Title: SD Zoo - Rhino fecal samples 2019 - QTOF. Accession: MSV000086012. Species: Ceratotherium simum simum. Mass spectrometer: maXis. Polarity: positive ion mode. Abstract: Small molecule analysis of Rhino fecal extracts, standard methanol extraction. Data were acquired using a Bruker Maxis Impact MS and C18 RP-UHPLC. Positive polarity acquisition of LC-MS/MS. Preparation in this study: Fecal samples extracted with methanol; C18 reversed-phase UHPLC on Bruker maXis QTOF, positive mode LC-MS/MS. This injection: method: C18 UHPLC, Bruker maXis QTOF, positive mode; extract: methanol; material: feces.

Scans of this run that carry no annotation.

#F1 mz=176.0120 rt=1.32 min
mz = [92.9009,128.0485,129.0508,146.0607,147.0633]
I = [11,100,26,28,5]

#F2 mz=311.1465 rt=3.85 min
mz = [92.0491,99.0431,108.0441,109.0991,123.0817,126.0661,127.0481,141.0528,154.0603,155.0694,156.0113,156.0767,157.0141,157.0470,157.0806,158.0082,173.0570,173.1016,218.0240,245.1025,309.1673]
I = [16,3,29,2,4,3,6,3,9,10,35,100,6,3,8,4,6,2,13,17,3]

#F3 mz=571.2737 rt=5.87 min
mz = [99.0428,123.0395,123.0805,137.0555,138.0613,141.0558,163.0765,177.0890,179.0648,179.1029,181.0834,183.0618,193.0855,195.0993,197.0823,209.0795,223.0980,237.1080,251.0902,251.1254,253.1396,255.1236,263.1233,271.1154,309.1704,321.1701,325.1631,351.1744,365.1949,369.1912,381.1881,541.2902,569.2778,569.5104,571.2817]
I = [4,21,4,6,4,4,6,8,6,4,9,3,4,6,10,8,6,6,5,4,7,7,4,7,6,4,4,4,4,6,4,4,100,3,11]

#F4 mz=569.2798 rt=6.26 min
mz = [121.0627,123.0415,139.0721,157.0164,163.0729,165.0902,177.0869,181.0869,182.0908,193.0866,193.1222,195.1039,197.0783,209.0779,219.1002,235.1357,237.1113,249.1480,251.0961,251.1255,253.1045,255.1143,263.1281,267.1198,309.1675,311.1485,323.1496,329.1608,351.1779,383.1653,482.0110,523.2297,567.2713,569.2740]
I = [5,19,6,8,6,11,6,15,6,11,5,8,7,8,8,7,6,5,5,7,6,6,5,15,7,5,7,5,9,6,6,6,15,100]

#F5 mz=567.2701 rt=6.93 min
mz = [107.0843,123.0420,123.0780,137.0583,163.0754,193.0794,209.0771,265.1076,271.1185,279.1255,281.1392,295.1552,309.1322,323.1532,325.1628,521.2597,565.2440,565.3195]
I = [3,5,2,2,4,2,4,3,3,2,2,2,3,3,2,4,100,3]

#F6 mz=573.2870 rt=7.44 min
mz = [80.0253,97.0679,123.0414,123.0783,137.0574,138.0614,151.0777,163.0760,181.0802,183.0628,195.0990,197.0787,209.0780,235.0986,235.1298,237.1129,239.0917,239.1252,251.1214,253.0992,253.1424,255.1162,265.1111,267.1255,269.1373,295.1521,296.1545,297.0908,297.1331,311.1429,312.1483,327.1410,329.1552,427.2339,571.2943,573.2821]
I = [25,22,99,24,68,34,21,26,40,41,39,100,39,28,33,38,28,23,24,30,63,48,30,29,24,22,30,20,25,65,24,44,30,22,28,25]

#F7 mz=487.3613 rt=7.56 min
mz = [121.0613,123.0420,123.0840,137.0584,137.0963,161.0975,165.0492,169.0885,179.0726,181.0826,197.0789,207.1005,209.0774,211.0927,223.0903,253.1013,255.1168,267.1243,283.1146,485.2401,487.3594]
I = [4,23,4,6,5,3,5,4,5,14,5,3,12,7,10,4,5,4,6,4,100]

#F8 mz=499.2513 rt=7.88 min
mz = [99.0460,107.0856,121.0628,123.0431,123.0808,137.0590,137.0997,139.0733,153.0520,153.0934,154.0908,163.0737,165.0527,177.0908,181.0839,183.0618,193.0828,195.0992,197.0834,209.0815,223.0937,237.1106,239.1226,251.0851,253.1409,255.1206,295.1466,311.1484,325.1610,365.1925,371.1984,496.2834,497.2340,497.2835,497.3510,499.2457]
I = [19,17,24,100,21,34,19,34,17,19,17,25,18,23,78,25,17,20,26,39,39,37,19,25,23,31,29,27,45,16,17,41,19,41,17,21]

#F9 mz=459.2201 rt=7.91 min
mz = [83.0854,99.0441,121.0651,121.1023,123.0416,123.0818,125.0587,137.0578,139.0379,149.0972,161.1310,165.0898,179.1082,181.0827,183.0621,193.0851,195.0957,209.0781,237.1091,238.1054,255.1235,269.1328,295.1480,299.0612,403.3186,457.2838,457.3498]
I = [3,3,5,2,9,9,2,12,2,2,3,3,4,6,8,5,3,4,4,4,4,6,3,3,4,3,100]

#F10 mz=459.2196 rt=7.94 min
mz = [109.0634,121.0606,123.0419,123.0800,124.0799,135.0800,137.0550,137.0939,165.0904,179.1060,181.0876,183.0606,193.0816,195.0966,197.0791,209.0741,223.0937,237.1090,255.1198,269.1351,271.1209,279.1208,297.1264,329.1565,401.2933,403.3191,457.2886,457.3496]
I = [7,15,39,8,5,6,17,5,6,5,5,20,8,9,8,9,6,8,24,14,10,6,7,6,5,7,6,100]

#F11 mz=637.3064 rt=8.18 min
mz = [123.0413,138.0625,153.0524,179.1045,181.0837,205.0867,209.0784,223.0973,237.1103,253.1009,255.1178,269.1416,279.1181,285.1305,295.1481,305.1342,323.1466,323.1770,329.1577,333.2158,335.1461,337.0267,341.1586,349.1712,393.0883,394.0875,469.1277,525.1868,552.2765,553.2678,565.2339,581.2466,582.2466,583.2449,635.3754,637.3083]
I = [14,8,9,10,12,12,22,14,15,7,13,7,15,8,9,7,12,8,15,7,9,29,9,8,57,8,8,31,49,8,7,100,30,8,10,26]

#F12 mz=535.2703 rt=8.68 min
mz = [123.0390,123.0847,137.0574,165.0546,177.0840,179.0695,181.0847,193.0819,195.1019,196.1030,197.0800,209.0786,211.0950,223.0892,233.1121,235.1315,237.1044,238.1080,247.0928,255.1187,263.1213,269.1374,277.1424,282.2836,293.1369,343.1752,349.1651,349.1996,463.2802,476.2613,532.4514,533.2481,533.3339,533.3828,533.4496,535.2725]
I = [8,6,7,3,3,4,11,5,5,4,7,3,7,4,3,3,3,3,4,9,4,3,5,3,4,4,4,3,4,5,3,6,4,8,3,100]

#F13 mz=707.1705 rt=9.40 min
mz = [113.0600,123.0425,137.0578,177.0874,179.0666,181.0838,183.0645,193.0810,197.0801,209.0782,211.0944,223.0973,237.1107,239.1250,253.1035,253.1395,255.1198,271.1173,295.1576,297.1315,323.1465,325.1616,329.1641,351.1751,353.1950,367.1761,369.1798,377.2016,381.1934,385.1859,387.2022,403.1974,704.3875,705.3648,705.5032,707.1675]
I = [6,16,12,8,6,11,7,6,20,8,8,8,11,5,6,5,12,8,10,6,7,6,16,6,5,7,7,5,6,8,8,5,6,6,5,100]

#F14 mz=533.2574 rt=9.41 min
mz = [123.0412,123.0790,137.0580,138.0653,139.0718,179.0683,181.0849,183.0633,193.0816,195.0993,197.0795,207.1029,209.0781,211.0947,237.1091,251.1264,253.1042,253.1361,255.1202,261.1483,269.1360,271.1146,282.2813,291.1607,295.1218,325.1649,329.1607,331.2280,477.2541,530.4288,531.2433,531.2723,531.3049,531.3632,531.4310,533.2571]
I = [100,19,42,19,14,35,47,27,34,30,66,15,29,53,31,23,26,21,76,16,21,17,23,17,17,16,19,18,20,20,15,19,18,24,36,15]

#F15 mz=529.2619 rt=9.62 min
mz = [95.0874,121.0616,123.0413,123.0801,124.0472,135.0774,137.0579,163.0715,165.0522,177.0891,179.0686,179.1064,181.0829,183.0614,193.0822,195.0994,197.0801,205.0850,209.0778,211.0945,223.0921,237.1101,237.1457,251.0876,251.1246,253.1407,255.1180,267.1208,269.1349,271.1138,283.1170,311.1446,325.1594,339.1762,527.2986,529.2693]
I = [11,12,100,10,14,11,34,13,15,12,20,11,24,12,12,30,45,13,37,12,15,21,11,14,15,11,31,21,11,14,19,14,11,10,13,15]

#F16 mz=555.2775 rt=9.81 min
mz = [121.0635,123.0422,137.0576,153.0534,161.0956,165.0537,177.0898,179.0661,181.0858,183.0611,193.0828,195.0983,197.0771,197.1136,205.0863,207.1021,209.0772,211.0964,221.1140,223.0954,235.1278,237.1106,255.1195,265.1046,277.1406,281.1329,295.1531,309.1343,309.1674,311.1479,313.1631,351.1765,367.1755,425.2126,427.2316,555.2759]
I = [25,100,37,19,14,13,16,21,45,18,26,26,30,14,14,14,39,20,16,41,21,51,35,15,19,15,32,19,23,38,15,16,14,17,16,23]

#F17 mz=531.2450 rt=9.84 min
mz = [121.0644,123.0418,137.0563,138.0644,165.0482,179.0673,179.1048,181.0833,183.0639,193.0837,195.0992,197.0762,209.0793,211.0945,223.0964,225.0729,237.1110,239.0883,249.1096,251.1242,253.1024,253.1437,255.1212,267.1196,269.1352,271.1130,277.1768,283.1204,285.1310,309.1314,311.1506,325.1669,329.1584,343.1715,529.2672,529.4598]
I = [7,49,22,6,5,8,11,24,9,12,7,28,20,13,11,6,10,10,5,7,9,7,26,14,7,7,5,9,9,6,6,7,12,6,10,100]

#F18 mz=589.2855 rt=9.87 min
mz = [121.0625,123.0417,137.0564,177.0875,179.0687,181.0850,183.0645,193.0793,195.0980,197.0787,209.0786,211.0951,223.0946,235.1319,237.1095,253.1032,253.1396,255.1204,267.1241,269.1358,283.1124,293.1371,295.1543,309.1642,311.1467,313.1623,325.1597,329.1581,343.1737,385.1841,529.4603,586.4857,587.2990,587.4994,587.5474,589.2864]
I = [13,100,58,11,16,41,21,17,25,69,32,16,16,11,26,11,15,27,14,22,16,10,14,10,20,17,11,38,12,12,13,13,15,68,60,16]

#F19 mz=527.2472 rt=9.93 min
mz = [121.0623,123.0410,137.0576,139.0728,153.0525,163.0734,165.0508,179.0660,181.0836,191.0687,193.0824,195.0989,197.0779,207.0978,209.0791,210.0861,221.1124,223.0956,237.1101,251.0898,251.1231,253.1032,253.1423,255.1235,263.1264,267.1196,277.1427,279.1174,281.1374,283.1128,293.1701,295.1523,309.1301,353.1899,525.2572,525.2897]
I = [26,100,43,25,22,20,24,20,68,18,35,36,38,26,43,16,23,31,55,20,25,25,23,26,20,61,19,28,27,21,20,38,17,19,21,31]

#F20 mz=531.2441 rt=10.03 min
mz = [123.0410,123.0777,124.0883,137.0574,138.0658,139.0760,155.0678,179.0682,181.0840,183.0645,193.0827,195.1002,197.0782,209.0793,211.0962,221.1134,223.0974,225.0710,237.1122,239.1260,251.0880,253.1066,253.1405,255.1195,267.1196,271.1129,295.1499,307.1511,311.1469,313.1255,329.1583,341.1589,529.2689,529.3656,529.4188,529.4600]
I = [100,9,10,44,10,15,11,21,49,18,19,32,47,20,16,9,12,9,12,12,11,12,13,45,14,11,11,10,11,10,19,12,17,10,30,45]

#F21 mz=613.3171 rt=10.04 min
mz = [121.0616,123.0418,137.0562,177.0902,179.0692,181.0834,183.0637,193.0851,195.0993,197.0793,209.0806,211.0959,221.1161,223.0952,235.1297,237.1101,239.0893,251.1273,253.1032,253.1423,255.1181,267.1201,269.1365,293.1389,295.1517,307.1535,309.1273,309.1682,311.1477,313.1616,323.1521,325.1604,329.1594,341.1582,351.1812,369.1879]
I = [21,100,40,21,22,51,23,24,35,38,42,29,27,27,24,32,26,24,23,23,25,26,17,17,30,17,24,17,23,29,21,19,48,19,19,16]

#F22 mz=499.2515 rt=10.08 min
mz = [121.0627,123.0420,123.0806,137.0576,163.0739,177.0880,179.0678,179.1037,181.0831,183.0645,193.0832,195.0992,196.1028,197.0793,207.0988,209.0777,211.0943,223.0956,235.1323,237.1090,237.1466,251.0888,251.1254,251.1601,253.1060,255.1198,279.1183,293.1386,295.1519,307.1578,309.1630,311.1475,369.1917,497.2305,497.2731,499.2457]
I = [20,100,12,44,18,18,26,25,52,25,23,36,16,24,14,30,22,36,26,46,16,21,22,12,15,29,13,13,29,15,22,18,16,14,25,21]

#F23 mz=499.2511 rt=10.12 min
mz = [121.0609,123.0412,123.0777,137.0576,163.0723,165.0531,177.0898,179.0664,179.1055,181.0843,183.0632,193.0848,195.1006,197.0795,209.0781,210.0844,221.1148,223.0962,235.1278,237.1104,251.0886,251.1254,253.1064,253.1416,255.1217,267.1228,283.1161,293.1346,293.1723,295.1525,309.1663,311.1431,369.1882,497.2312,497.2731,499.2520]
I = [21,99,21,40,16,31,24,38,28,100,21,22,50,54,26,16,30,43,18,68,18,32,20,21,48,23,17,16,21,32,36,20,32,17,29,17]

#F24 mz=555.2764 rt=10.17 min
mz = [123.0418,137.0573,139.0728,163.0735,179.0688,179.1050,181.0826,183.0658,193.0855,195.1001,197.0774,209.0774,223.0952,235.1303,237.1100,239.0866,239.1279,251.0885,251.1253,253.1035,255.1193,267.1201,269.1366,277.1414,279.1169,281.1367,293.1367,293.1741,295.1511,307.1520,309.1669,311.1430,313.1642,323.1491,553.2991,555.2809]
I = [100,41,17,27,18,19,53,17,28,44,46,36,22,34,66,15,24,17,41,23,37,31,15,24,17,17,31,18,49,20,36,24,17,16,38,35]

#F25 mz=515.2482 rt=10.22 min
mz = [121.0613,123.0421,124.0871,137.0575,139.0726,165.0524,177.0877,179.0671,179.1047,181.0839,183.0632,193.0840,195.0994,197.0801,209.0798,211.0945,221.1152,223.0937,235.1301,237.1087,239.0880,249.1082,251.1252,253.1048,253.1388,255.1207,267.1218,269.1355,283.1163,295.1517,309.1665,311.1470,311.1873,313.1589,325.1638,513.2535]
I = [28,100,12,42,13,19,14,33,20,66,23,30,34,36,32,12,13,35,31,46,14,17,26,12,20,44,25,22,13,14,14,22,12,14,17,12]

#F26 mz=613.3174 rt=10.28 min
mz = [123.0418,137.0575,165.0528,179.0697,181.0819,183.0637,193.0832,195.0985,197.0790,205.0860,209.0781,221.1149,223.0938,237.1100,239.1283,251.1258,253.1031,253.1418,255.1212,267.1239,269.1354,283.1170,295.1519,297.1330,307.1508,309.1283,309.1686,311.1497,313.1617,325.1630,329.1593,339.1728,341.1566,351.1768,611.3087,613.3251]
I = [100,40,34,30,57,31,25,44,42,17,28,21,45,50,17,25,22,26,36,33,17,20,28,21,18,24,23,31,23,25,37,18,25,18,22,40]

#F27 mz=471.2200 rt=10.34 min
mz = [123.0424,137.0573,139.0342,151.0721,163.0728,165.0514,177.0871,179.0675,179.1049,181.0848,183.0622,193.0839,195.1008,197.0788,207.0984,209.0781,211.0923,221.1117,223.0943,223.1290,237.1102,237.1452,239.0906,249.1116,251.0933,251.1248,252.0985,253.1418,255.1200,265.1038,267.1217,283.1190,295.1561,325.1580,469.2384,471.2209]
I = [100,26,15,10,10,16,16,28,13,54,13,25,20,34,23,43,20,10,29,11,25,11,11,11,9,12,9,13,36,17,36,12,11,14,21,16]

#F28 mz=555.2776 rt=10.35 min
mz = [121.0623,123.0411,137.0568,153.0522,163.0748,165.0532,177.0895,179.0685,181.0841,183.0660,193.0820,195.0975,197.0792,207.0990,209.0789,211.0972,221.1154,223.0932,235.1322,237.1102,251.1254,253.1053,253.1357,255.1212,267.1190,279.1548,293.1762,295.1510,307.1528,309.1655,311.1468,313.1627,323.1497,325.1625,553.2948,555.2788]
I = [28,100,45,29,28,23,28,31,88,21,20,34,52,32,43,24,30,34,35,60,41,27,27,41,31,20,25,32,23,33,24,20,22,25,43,30]

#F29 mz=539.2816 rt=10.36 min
mz = [123.0411,137.0573,163.0723,177.0877,179.0680,179.1039,181.0831,183.0630,193.0840,195.1003,197.0801,209.0787,221.1160,223.0922,235.1326,237.1094,238.1107,249.1490,251.1302,253.1012,255.1209,267.1230,277.1388,279.1588,281.1357,282.2838,293.1366,293.1748,295.1498,297.1330,309.1663,353.1936,409.2222,537.2643,537.3358,539.2810]
I = [100,33,27,31,40,21,64,18,50,48,22,44,21,35,27,61,16,18,25,19,18,19,25,16,16,29,30,16,59,20,16,26,25,38,27,34]

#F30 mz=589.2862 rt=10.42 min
mz = [121.0616,123.0422,137.0574,138.0644,165.0518,179.0687,181.0846,183.0629,193.0833,195.0985,197.0789,209.0789,211.0940,223.0928,237.1084,251.1258,253.1075,255.1219,256.1244,267.1200,269.1382,271.1165,283.1150,293.1701,295.1509,307.1516,311.1449,325.1591,329.1576,330.1605,341.1580,587.3014,587.4158,587.4594,587.4992,587.5458]
I = [24,100,58,21,22,20,76,16,18,43,85,30,26,20,37,26,22,50,17,21,26,16,19,18,28,16,38,17,44,20,30,16,21,15,22,23]

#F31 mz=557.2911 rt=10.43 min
mz = [121.0618,123.0413,137.0574,163.0728,164.0803,177.0888,179.0704,179.1059,181.0835,183.0648,193.0839,193.1226,195.0984,197.0776,209.0779,211.0950,223.0953,235.1334,237.1113,251.0896,251.1239,253.1035,253.1436,255.1200,267.1217,281.1347,283.1145,295.1518,309.1684,311.1434,313.1570,329.1555,351.1782,365.1928,555.2813,557.2920]
I = [16,100,35,20,13,16,19,20,54,17,21,12,34,51,30,17,31,22,39,16,36,18,17,39,14,13,16,37,19,21,17,25,18,22,29,34]

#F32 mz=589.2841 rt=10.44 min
mz = [121.0624,123.0415,137.0568,165.0513,179.0680,179.1038,181.0829,183.0621,195.1002,197.0780,207.1004,209.0803,211.0949,235.1336,237.1103,239.1255,251.1258,253.1410,255.1196,267.1226,271.1192,279.1177,295.1537,311.1458,313.1603,325.1636,329.1552,339.1427,341.1593,401.2206,587.2818,587.3099,587.3764,587.4594,587.4985,587.5543]
I = [13,100,41,16,22,13,49,18,37,41,14,17,24,14,41,12,17,14,37,15,14,13,24,20,15,14,50,15,20,12,13,19,16,16,17,23]

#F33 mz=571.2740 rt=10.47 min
mz = [123.0421,137.0561,163.0733,179.0688,181.0841,183.0610,193.0853,195.0988,197.0793,207.1004,209.0788,211.0944,223.0948,235.1315,237.1071,239.0905,251.1252,253.1052,255.1233,265.1031,267.1193,269.1357,281.1336,295.1519,297.1307,307.1512,309.1310,309.1687,311.1480,313.1623,325.1614,329.1534,351.1788,369.1861,383.2036,569.2974]
I = [100,62,26,35,65,21,31,47,50,19,55,22,46,29,51,24,41,38,45,18,29,24,18,33,18,19,21,19,40,21,30,32,23,19,27,26]

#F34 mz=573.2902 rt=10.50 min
mz = [121.0639,123.0416,123.0809,137.0578,177.0892,179.1052,181.0840,183.0624,193.0840,195.1006,197.0775,209.0804,211.0948,223.0938,235.1312,237.1123,239.0884,239.1249,251.1259,253.1046,253.1410,255.1201,267.1191,269.1381,271.1154,281.1379,295.1521,309.1682,311.1471,313.1631,323.1456,329.1580,383.2015,571.2818,571.5082,573.2980]
I = [20,100,15,56,23,18,88,29,23,58,58,32,36,37,23,46,30,17,36,16,26,62,30,24,19,15,37,17,36,38,15,46,21,33,99,36]

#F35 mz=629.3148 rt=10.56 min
mz = [121.0637,123.0414,137.0580,163.0726,179.0692,181.0837,183.0639,193.0833,195.1013,197.0769,209.0791,211.0926,221.1149,223.0937,235.1299,237.1098,239.1245,251.1247,253.1044,255.1217,267.1219,269.1335,295.1502,309.1674,311.1448,313.1589,323.1495,325.1623,327.1433,329.1581,341.1551,353.1904,369.1873,627.3325,627.5251,629.3181]
I = [19,100,51,19,26,66,28,37,39,42,45,22,19,24,30,46,23,29,24,44,32,20,27,21,43,26,46,36,25,92,22,23,23,24,19,27]

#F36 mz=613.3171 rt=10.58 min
mz = [123.0422,137.0570,177.0874,179.0674,181.0846,193.0844,195.0994,197.0796,209.0798,211.0953,221.1136,223.0930,235.1308,237.1107,239.1266,251.1268,253.1049,255.1217,295.1146,295.1524,297.1294,307.1527,309.1332,309.1671,311.1464,313.1645,323.1486,325.1661,327.1406,329.1558,341.1587,367.1725,369.1858,483.2495,611.3144,613.3234]
I = [100,60,30,33,74,33,55,43,44,34,35,39,27,60,26,39,25,61,22,40,28,43,22,22,55,30,31,34,22,51,24,38,30,24,29,35]

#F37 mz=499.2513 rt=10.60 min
mz = [121.0624,123.0414,137.0573,139.0721,163.0722,177.0877,179.0671,179.1042,181.0833,183.0643,193.0842,195.0972,197.0781,209.0787,211.0923,221.1121,223.0947,235.0931,235.1328,237.1105,237.1472,249.1065,251.0910,251.1257,253.1041,253.1384,255.1219,267.1217,293.1692,295.1517,309.1639,325.1588,329.1613,369.1874,497.2704,499.2527]
I = [26,100,55,18,29,22,53,25,96,35,36,61,50,42,21,20,48,17,40,56,17,16,16,38,19,18,52,26,17,51,25,22,17,33,27,33]

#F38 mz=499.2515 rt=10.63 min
mz = [121.0618,123.0414,137.0575,138.0635,163.0750,177.0878,179.0672,179.1051,181.0829,183.0620,193.0836,195.0991,197.0789,207.1009,209.0788,221.1138,223.0926,225.0777,235.1288,237.1098,237.1471,251.1257,253.1066,253.1427,255.1190,267.1224,269.1363,295.1509,309.1319,309.1676,311.1424,351.1767,369.1873,497.2390,497.2753,499.2521]
I = [25,100,45,21,26,25,51,37,90,22,30,58,37,17,31,28,53,21,30,55,17,44,27,24,59,41,17,36,20,31,28,25,26,19,23,30]

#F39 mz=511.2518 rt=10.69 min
mz = [121.0612,123.0415,137.0568,138.0635,163.0746,165.0509,177.0880,179.0672,179.1040,181.0829,193.0836,195.0987,197.0795,207.1036,209.0785,221.1128,223.0937,235.1298,237.1099,239.0878,249.1092,251.1248,253.1432,255.1188,265.1057,267.1201,269.1326,283.1129,293.1349,295.1523,311.1432,325.1609,381.1895,383.2048,509.2698,511.2581]
I = [24,100,42,17,23,25,33,23,33,41,50,27,40,26,72,16,39,20,61,22,17,42,18,28,25,59,17,18,22,28,22,23,20,18,35,23]

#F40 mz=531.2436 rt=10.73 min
mz = [123.0419,137.0586,138.0635,165.0524,179.0681,181.0853,182.0861,191.0680,193.0852,195.1002,197.0795,209.0786,211.0941,221.1156,223.0942,235.1281,237.1101,239.1239,251.1255,253.1083,253.1421,255.1214,267.1232,269.1386,271.1153,285.1346,291.1560,295.1551,309.1647,311.1460,329.1560,341.1616,343.1790,529.2709,529.3790,529.4189]
I = [100,45,12,18,23,38,10,11,24,24,36,25,42,13,12,11,20,12,16,11,13,52,22,15,11,12,12,14,10,15,19,11,11,19,14,24]
